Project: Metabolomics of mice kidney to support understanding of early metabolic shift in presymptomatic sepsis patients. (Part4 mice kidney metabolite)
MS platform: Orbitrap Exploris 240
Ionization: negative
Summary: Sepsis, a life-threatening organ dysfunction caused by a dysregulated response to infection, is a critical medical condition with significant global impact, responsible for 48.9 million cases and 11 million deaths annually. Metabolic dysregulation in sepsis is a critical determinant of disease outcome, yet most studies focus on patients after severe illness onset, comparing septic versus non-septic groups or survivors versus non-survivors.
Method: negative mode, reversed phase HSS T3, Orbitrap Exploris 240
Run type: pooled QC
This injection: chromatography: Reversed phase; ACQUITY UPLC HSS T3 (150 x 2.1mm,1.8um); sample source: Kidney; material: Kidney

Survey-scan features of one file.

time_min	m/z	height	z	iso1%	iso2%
6.66	430.181	2.3e5	-	-	-
6.66	279.084	2.2e5	-	-	-
6.66	350.185	1.7e5	-	-	-
6.66	428.201	1.6e5	-	-	-
6.66	545.276	1.4e5	-	-	-
6.66	360.178	1.4e5	-	-	-
6.66	494.223	1.4e5	-	-	-
6.66	905.881	1.2e5	2	107	-
6.66	435.225	1.1e5	-	-	-
6.67	328.224	3.7e5	-	-	-
6.67	314.209	2.8e5	1	15	-
6.67	904.959	2.6e5	2	105	-
6.67	456.283	2.4e5	-	-	-
6.67	360.214	2.4e5	-	-	-
6.67	241.119	1.9e5	-	-	-
6.67	442.217	9.9e4	-	-	-
6.67	320.162	9.5e4	-	-	-
6.67	560.368	8.8e4	-	-	-
6.67	443.251	8.1e4	-	-	-
6.67	260.150	7.1e4	-	-	-
6.67	484.278	6.5e4	-	-	-
6.68	344.183	2.9e5	1	19	-
6.68	638.279	2.7e5	2	66	-
6.68	558.388	2.6e5	1	33	-
6.68	572.403	1.5e5	-	-	-
6.68	328.149	1.0e5	-	-	-
6.68	359.140	1.0e5	-	-	-
6.68	884.436	9.8e4	-	-	-
6.68	571.310	7.6e4	1	58	-
6.68	617.366	7.1e4	-	-	-
6.68	503.309	6.5e4	-	-	-
6.68	605.291	6.3e4	-	-	-
6.69	576.239	4.5e5	1	36	25
6.69	343.096	4.2e5	1	16	34
6.69	311.159	3.9e5	-	-	-
6.69	170.082	3.7e5	-	-	-
6.69	784.441	3.0e5	-	-	-
6.69	358.198	2.8e5	1	22	-
6.69	333.067	2.2e5	-	-	-
6.69	570.221	2.1e5	-	-	-
